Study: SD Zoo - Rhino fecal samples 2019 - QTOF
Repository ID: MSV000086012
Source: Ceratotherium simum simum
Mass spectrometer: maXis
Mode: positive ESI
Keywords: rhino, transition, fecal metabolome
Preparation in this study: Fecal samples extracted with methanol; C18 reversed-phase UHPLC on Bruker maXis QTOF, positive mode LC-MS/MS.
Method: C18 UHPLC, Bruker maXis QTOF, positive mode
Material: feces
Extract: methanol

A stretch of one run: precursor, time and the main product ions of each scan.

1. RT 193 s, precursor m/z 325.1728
{"peaks": {"124.076": 11, "125.078": 4, "135.080": 4, "136.076": 65, "137.079": 7, "138.082": 4, "164.070": 100, "165.074": 15, "178.123": 6, "182.083": 13, "183.082": 5, "209.087": 5, "323.142": 7, "323.202": 9}}

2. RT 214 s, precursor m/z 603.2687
{"peaks": {"137.057": 3, "183.066": 3, "227.060": 29, "245.069": 47, "263.081": 66, "264.085": 4, "281.082": 4, "329.155": 3, "415.165": 100, "416.167": 23, "419.175": 6, "433.168": 6, "434.187": 3, "471.124": 4}}

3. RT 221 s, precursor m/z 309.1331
{"peaks": {"107.050": 18, "173.060": 16, "178.077": 11, "179.088": 24, "197.098": 26, "207.082": 28, "210.066": 21, "221.096": 48, "225.092": 94, "249.091": 94, "253.086": 21, "267.101": 100, "277.087": 25, "295.099": 20}}

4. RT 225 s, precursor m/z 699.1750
{"peaks": {"209.075": 4, "343.087": 13, "348.182": 4, "353.097": 4, "361.097": 5, "367.174": 4, "367.212": 17, "369.065": 47, "369.155": 6, "375.081": 5, "387.076": 100, "388.079": 13, "389.081": 6, "699.174": 5}}

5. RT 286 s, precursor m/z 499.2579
{"peaks": {"163.077": 6, "177.091": 5, "197.078": 6, "209.083": 5, "237.109": 5, "251.097": 5, "267.119": 7, "269.109": 42, "287.118": 59, "288.121": 11, "305.126": 100, "306.129": 18, "323.143": 8, "499.260": 5}}

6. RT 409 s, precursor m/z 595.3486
{"peaks": {"89.059": 14, "123.042": 9, "123.080": 13, "134.091": 8, "137.057": 8, "165.090": 8, "181.080": 9, "195.101": 9, "209.081": 10, "225.108": 8, "247.205": 12, "255.120": 14, "593.343": 8, "595.349": 100}}

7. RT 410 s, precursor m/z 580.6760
{"peaks": {"113.061": 8, "121.065": 12, "123.079": 13, "137.056": 10, "165.091": 8, "197.079": 13, "209.079": 12, "263.124": 11, "301.140": 11, "337.159": 10, "351.182": 11, "578.663": 10, "579.000": 11, "580.674": 100}}

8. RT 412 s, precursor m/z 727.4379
{"peaks": {"89.060": 4, "123.041": 4, "124.081": 6, "133.086": 4, "137.062": 4, "177.109": 5, "197.077": 5, "221.121": 3, "223.096": 4, "237.113": 3, "239.090": 3, "247.202": 4, "385.191": 4, "727.436": 100}}

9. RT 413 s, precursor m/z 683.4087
{"peaks": {"89.060": 5, "121.064": 3, "123.043": 4, "124.080": 4, "181.083": 4, "193.084": 3, "197.080": 3, "209.076": 4, "265.109": 3, "323.149": 4, "381.184": 3, "395.171": 3, "681.396": 3, "683.409": 100}}

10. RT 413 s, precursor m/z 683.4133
{"peaks": {"123.044": 3, "133.087": 9, "137.059": 5, "165.090": 3, "179.068": 3, "179.108": 4, "181.084": 4, "197.080": 6, "209.076": 3, "223.092": 5, "253.104": 3, "293.134": 4, "367.177": 3, "683.409": 100}}

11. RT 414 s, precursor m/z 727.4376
{"peaks": {"89.059": 4, "123.042": 7, "133.087": 5, "137.057": 6, "179.068": 4, "183.061": 4, "195.101": 6, "209.078": 6, "223.095": 6, "237.108": 5, "247.206": 4, "369.184": 4, "425.221": 4, "727.437": 100}}

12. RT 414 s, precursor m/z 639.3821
{"peaks": {"123.043": 10, "133.086": 4, "137.058": 4, "179.066": 4, "181.082": 7, "193.085": 4, "197.083": 3, "209.077": 5, "221.121": 3, "237.108": 4, "295.147": 5, "341.154": 3, "636.430": 3, "639.382": 100}}

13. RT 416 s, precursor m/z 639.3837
{"peaks": {"123.040": 16, "157.021": 6, "163.074": 8, "165.053": 7, "193.084": 11, "197.079": 10, "237.115": 7, "251.126": 7, "293.179": 7, "311.150": 9, "341.158": 10, "343.176": 7, "637.447": 7, "639.384": 100}}

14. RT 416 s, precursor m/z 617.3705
{"peaks": {"123.041": 23, "137.057": 23, "181.081": 18, "209.081": 12, "329.158": 12, "393.969": 28, "413.974": 13, "415.969": 12, "475.994": 13, "477.991": 23, "540.007": 100, "558.015": 17, "615.353": 13, "617.369": 95}}

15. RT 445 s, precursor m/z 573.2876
{"peaks": {"123.041": 100, "137.056": 43, "157.020": 40, "179.107": 42, "181.088": 47, "183.065": 49, "197.080": 77, "209.079": 41, "221.113": 37, "223.096": 51, "237.110": 77, "251.129": 40, "255.120": 51, "295.150": 37}}

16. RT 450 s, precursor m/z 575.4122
{"peaks": {"123.040": 10, "123.080": 4, "137.060": 7, "179.071": 4, "181.083": 13, "195.100": 5, "197.080": 3, "209.115": 4, "211.091": 4, "237.109": 4, "271.118": 4, "311.145": 4, "329.154": 8, "575.416": 100}}

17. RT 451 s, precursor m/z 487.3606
{"peaks": {"109.104": 2, "123.042": 3, "123.081": 3, "181.082": 4, "195.103": 2, "197.077": 3, "209.076": 4, "237.115": 3, "252.125": 2, "269.135": 2, "297.133": 2, "406.292": 2, "485.241": 3, "487.360": 100}}

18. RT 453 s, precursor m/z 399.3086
{"peaks": {"121.063": 4, "123.043": 9, "123.081": 6, "137.096": 4, "139.074": 3, "179.067": 3, "181.085": 5, "195.100": 3, "209.080": 11, "217.110": 3, "237.111": 3, "255.118": 3, "267.122": 3, "399.307": 100}}

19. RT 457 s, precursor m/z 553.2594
{"peaks": {"123.041": 6, "181.082": 5, "193.082": 5, "197.079": 4, "237.108": 7, "251.128": 4, "422.253": 4, "478.238": 15, "479.246": 7, "509.258": 5, "525.252": 8, "550.634": 5, "551.267": 100, "551.366": 6}}

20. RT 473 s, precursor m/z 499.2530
{"peaks": {"123.042": 100, "137.057": 47, "165.052": 47, "181.086": 72, "183.064": 48, "195.099": 86, "209.082": 62, "223.097": 98, "237.110": 84, "253.104": 45, "255.124": 47, "295.155": 72, "497.237": 43, "497.274": 66}}

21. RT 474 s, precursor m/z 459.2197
{"peaks": {"97.065": 5, "99.080": 6, "123.041": 21, "137.058": 11, "179.067": 9, "181.085": 13, "183.063": 10, "195.098": 5, "197.077": 11, "251.126": 7, "255.120": 12, "269.133": 11, "403.311": 6, "457.349": 100}}

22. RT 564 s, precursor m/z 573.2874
{"peaks": {"121.063": 27, "123.043": 100, "137.057": 24, "179.067": 26, "181.085": 43, "193.085": 27, "195.099": 33, "197.077": 53, "235.132": 25, "255.121": 38, "311.147": 26, "329.159": 38, "571.470": 31, "573.292": 25}}

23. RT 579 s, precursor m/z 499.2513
{"peaks": {"123.042": 100, "137.058": 51, "179.069": 25, "181.083": 41, "193.085": 28, "195.101": 44, "209.079": 39, "235.128": 26, "237.110": 64, "251.126": 23, "255.121": 36, "295.154": 35, "309.164": 23, "497.269": 23}}

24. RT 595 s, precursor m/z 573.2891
{"peaks": {"123.041": 100, "137.057": 37, "181.082": 53, "195.097": 33, "197.079": 36, "221.114": 21, "235.129": 19, "237.112": 22, "255.122": 49, "269.136": 24, "295.151": 21, "329.157": 49, "571.464": 21, "573.292": 21}}

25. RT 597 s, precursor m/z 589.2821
{"peaks": {"123.041": 100, "137.057": 45, "181.083": 52, "193.083": 36, "195.099": 32, "197.078": 53, "237.109": 35, "255.119": 38, "269.139": 25, "271.117": 30, "311.147": 32, "329.159": 49, "587.500": 51, "587.550": 59}}

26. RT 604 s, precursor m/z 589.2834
{"peaks": {"123.042": 100, "137.057": 60, "181.083": 64, "193.084": 29, "195.102": 30, "197.080": 39, "209.080": 32, "211.094": 29, "237.112": 30, "251.122": 26, "255.121": 61, "329.155": 47, "587.500": 48, "587.551": 50}}

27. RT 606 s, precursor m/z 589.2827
{"peaks": {"123.041": 100, "137.057": 48, "181.084": 74, "193.084": 36, "195.099": 37, "197.078": 68, "211.094": 32, "237.111": 34, "255.120": 30, "267.119": 27, "311.147": 31, "329.157": 63, "587.493": 37, "587.545": 30}}

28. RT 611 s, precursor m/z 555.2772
{"peaks": {"123.041": 100, "137.057": 32, "179.067": 33, "181.083": 57, "193.085": 31, "195.099": 46, "209.078": 46, "223.093": 32, "237.110": 48, "253.109": 36, "253.141": 30, "255.123": 32, "295.152": 44, "311.147": 35}}

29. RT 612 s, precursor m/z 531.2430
{"peaks": {"121.062": 33, "123.042": 100, "137.055": 54, "181.083": 62, "193.082": 35, "195.099": 39, "197.078": 53, "209.076": 37, "211.093": 23, "223.095": 28, "237.110": 23, "255.121": 64, "529.261": 25, "529.453": 43}}

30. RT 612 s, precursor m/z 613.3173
{"peaks": {"123.043": 100, "137.058": 65, "181.084": 79, "195.099": 51, "197.078": 72, "209.079": 42, "237.111": 50, "255.121": 36, "295.153": 47, "311.147": 47, "325.162": 42, "329.158": 40, "341.159": 33, "613.316": 36}}

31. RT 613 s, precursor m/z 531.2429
{"peaks": {"123.042": 100, "137.057": 49, "179.069": 23, "181.083": 31, "195.099": 37, "197.078": 67, "211.095": 30, "223.093": 31, "237.110": 24, "253.105": 32, "255.120": 63, "271.118": 24, "529.267": 25, "529.433": 29}}

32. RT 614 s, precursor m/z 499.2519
{"peaks": {"123.042": 100, "137.057": 33, "179.068": 30, "179.104": 40, "181.084": 75, "195.099": 35, "197.079": 32, "209.079": 41, "223.096": 35, "235.130": 30, "237.109": 72, "255.121": 34, "309.169": 30, "497.275": 30}}

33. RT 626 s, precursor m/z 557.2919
{"peaks": {"123.041": 100, "137.057": 58, "179.104": 34, "181.084": 70, "195.102": 46, "197.079": 63, "221.115": 32, "223.094": 32, "237.110": 78, "251.125": 39, "253.103": 30, "255.122": 33, "295.152": 52, "311.145": 35}}

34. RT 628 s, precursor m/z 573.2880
{"peaks": {"123.042": 95, "137.057": 36, "181.085": 74, "195.099": 40, "197.078": 48, "209.079": 36, "237.109": 63, "239.126": 24, "255.121": 50, "295.153": 32, "311.146": 38, "329.157": 38, "571.506": 100, "573.296": 40}}

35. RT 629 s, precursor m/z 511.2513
{"peaks": {"123.042": 100, "137.058": 39, "179.068": 32, "181.085": 49, "193.085": 46, "195.100": 38, "197.079": 35, "209.078": 59, "235.130": 31, "237.111": 67, "251.126": 35, "254.248": 51, "267.120": 46, "282.281": 64}}

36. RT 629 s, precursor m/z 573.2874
{"peaks": {"123.041": 100, "137.057": 49, "181.083": 47, "193.084": 26, "195.099": 52, "197.079": 66, "209.078": 27, "237.109": 46, "253.141": 27, "255.119": 38, "267.121": 33, "295.151": 37, "329.157": 42, "571.506": 84}}

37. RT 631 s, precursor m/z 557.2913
{"peaks": {"123.041": 100, "137.058": 46, "181.083": 71, "193.086": 32, "195.101": 36, "197.079": 39, "221.115": 27, "223.094": 30, "237.108": 41, "239.091": 26, "255.121": 44, "295.153": 24, "311.147": 27, "555.309": 25}}

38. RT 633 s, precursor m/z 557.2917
{"peaks": {"123.041": 100, "137.057": 42, "181.083": 75, "183.062": 27, "193.083": 24, "195.099": 38, "197.077": 37, "209.079": 43, "223.095": 27, "237.110": 43, "253.139": 29, "255.121": 31, "295.151": 33, "557.293": 30}}

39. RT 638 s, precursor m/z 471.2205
{"peaks": {"123.042": 92, "137.059": 23, "179.106": 23, "181.084": 72, "193.084": 23, "195.101": 34, "197.079": 49, "209.078": 100, "223.094": 30, "237.108": 40, "251.128": 22, "255.121": 25, "267.123": 40, "469.249": 31}}

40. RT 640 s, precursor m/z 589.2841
{"peaks": {"123.041": 89, "137.057": 83, "181.084": 76, "183.063": 37, "193.084": 37, "195.100": 46, "197.078": 100, "237.110": 63, "251.126": 34, "253.142": 31, "255.120": 67, "269.137": 35, "311.147": 33, "329.156": 93}}

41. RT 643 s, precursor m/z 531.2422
{"peaks": {"123.041": 100, "137.057": 53, "181.085": 45, "193.083": 34, "195.100": 25, "197.078": 52, "209.078": 43, "211.096": 26, "237.110": 32, "251.123": 23, "255.120": 63, "529.266": 23, "529.355": 18, "529.396": 22}}

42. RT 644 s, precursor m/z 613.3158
{"peaks": {"123.042": 100, "137.058": 62, "181.084": 88, "195.101": 39, "197.077": 66, "209.079": 66, "235.132": 42, "237.112": 55, "255.120": 59, "295.153": 48, "311.147": 40, "313.161": 47, "329.158": 54, "613.321": 38}}

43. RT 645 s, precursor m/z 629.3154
{"peaks": {"123.041": 100, "137.057": 51, "181.084": 64, "195.100": 35, "197.081": 48, "209.077": 32, "237.110": 46, "253.140": 34, "255.120": 63, "311.147": 28, "313.160": 29, "323.147": 26, "325.162": 29, "329.157": 67}}

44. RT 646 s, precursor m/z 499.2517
{"peaks": {"123.041": 100, "179.068": 28, "181.083": 57, "193.085": 25, "195.099": 37, "197.079": 39, "209.079": 24, "223.094": 30, "235.132": 26, "237.111": 73, "251.126": 32, "255.120": 44, "295.149": 31, "499.255": 24}}

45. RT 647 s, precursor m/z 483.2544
{"peaks": {"123.042": 100, "137.057": 41, "177.090": 36, "181.084": 60, "195.099": 51, "197.078": 29, "209.080": 34, "235.129": 46, "237.109": 79, "251.126": 38, "255.120": 29, "295.149": 39, "351.178": 30, "483.256": 52}}

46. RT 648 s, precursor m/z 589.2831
{"peaks": {"123.042": 100, "137.056": 32, "179.069": 34, "181.084": 58, "195.099": 56, "197.079": 92, "209.079": 36, "211.095": 29, "223.094": 30, "237.110": 41, "253.105": 30, "255.121": 68, "313.159": 28, "329.159": 66}}

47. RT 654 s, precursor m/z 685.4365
{"peaks": {"123.041": 10, "137.057": 9, "181.084": 5, "195.098": 4, "197.077": 6, "209.080": 4, "235.128": 4, "237.112": 8, "255.123": 4, "325.164": 5, "329.158": 7, "369.190": 4, "381.188": 5, "685.436": 100}}

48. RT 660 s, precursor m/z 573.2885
{"peaks": {"123.041": 100, "137.059": 51, "177.088": 33, "181.084": 65, "193.084": 31, "195.099": 43, "197.078": 57, "211.093": 34, "237.110": 45, "253.142": 30, "255.118": 57, "267.120": 40, "295.151": 31, "329.159": 43}}

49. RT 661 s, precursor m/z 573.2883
{"peaks": {"123.042": 100, "137.057": 51, "181.084": 65, "183.063": 27, "195.098": 35, "197.078": 36, "209.079": 39, "223.094": 34, "237.110": 56, "255.121": 43, "295.149": 27, "311.148": 33, "313.161": 29, "329.158": 31}}

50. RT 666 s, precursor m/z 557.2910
{"peaks": {"123.041": 100, "137.057": 42, "181.083": 64, "195.099": 52, "197.078": 40, "209.079": 30, "223.094": 40, "235.130": 29, "237.110": 61, "251.125": 34, "255.121": 30, "267.121": 25, "295.153": 26, "557.289": 26}}

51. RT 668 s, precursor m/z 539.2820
{"peaks": {"123.041": 100, "179.068": 38, "181.083": 70, "193.082": 35, "195.099": 54, "197.078": 31, "209.078": 40, "235.131": 45, "237.109": 89, "251.127": 48, "282.279": 82, "295.151": 67, "351.179": 31, "537.261": 48}}

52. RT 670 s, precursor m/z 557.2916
{"peaks": {"123.041": 100, "137.058": 30, "179.069": 27, "181.083": 75, "195.099": 52, "197.078": 45, "223.093": 37, "237.111": 43, "251.127": 33, "253.139": 26, "255.122": 43, "295.152": 39, "311.146": 30, "555.301": 28}}

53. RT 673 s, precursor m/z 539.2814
{"peaks": {"123.041": 19, "181.085": 11, "195.099": 12, "209.079": 8, "223.094": 10, "235.129": 11, "237.108": 14, "281.295": 10, "282.280": 100, "283.283": 20, "295.152": 8, "299.305": 18, "537.258": 7, "539.276": 9}}

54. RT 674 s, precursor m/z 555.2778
{"peaks": {"123.042": 100, "137.059": 36, "179.066": 34, "181.082": 88, "195.101": 44, "197.079": 38, "221.116": 38, "223.094": 37, "237.110": 100, "255.121": 37, "293.136": 33, "295.153": 48, "552.638": 32, "553.295": 38}}

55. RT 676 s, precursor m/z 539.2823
{"peaks": {"123.041": 9, "137.057": 5, "181.083": 8, "195.099": 6, "209.079": 5, "235.130": 5, "237.108": 6, "281.296": 19, "282.280": 100, "283.283": 18, "295.152": 6, "299.307": 18, "537.272": 4, "537.336": 5}}

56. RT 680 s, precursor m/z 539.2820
{"peaks": {"123.041": 41, "181.084": 33, "195.099": 15, "209.078": 20, "223.095": 17, "235.131": 15, "237.110": 27, "281.296": 21, "282.279": 100, "283.284": 19, "295.151": 19, "299.306": 19, "537.274": 15, "539.283": 15}}

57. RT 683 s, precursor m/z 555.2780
{"peaks": {"123.042": 100, "137.058": 38, "181.082": 76, "193.084": 33, "195.099": 38, "197.079": 44, "209.079": 40, "211.095": 37, "223.094": 44, "237.109": 71, "251.126": 33, "255.119": 36, "267.120": 33, "295.151": 54}}

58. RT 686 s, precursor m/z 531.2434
{"peaks": {"123.041": 100, "137.059": 35, "179.068": 27, "181.084": 34, "183.062": 26, "193.084": 19, "197.079": 43, "209.079": 25, "211.094": 31, "223.094": 19, "237.109": 27, "255.120": 38, "267.118": 25, "529.418": 21}}

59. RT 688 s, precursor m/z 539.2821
{"peaks": {"123.042": 75, "179.068": 27, "181.083": 62, "195.099": 28, "209.078": 32, "211.095": 27, "235.131": 37, "237.110": 70, "251.126": 31, "253.105": 28, "282.280": 100, "295.152": 56, "537.253": 28, "539.282": 30}}

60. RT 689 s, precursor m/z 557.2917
{"peaks": {"123.041": 100, "137.058": 37, "179.067": 31, "181.083": 82, "193.085": 36, "195.100": 34, "197.078": 46, "209.079": 45, "235.130": 32, "237.109": 66, "251.125": 33, "253.140": 30, "255.120": 33, "295.153": 45}}
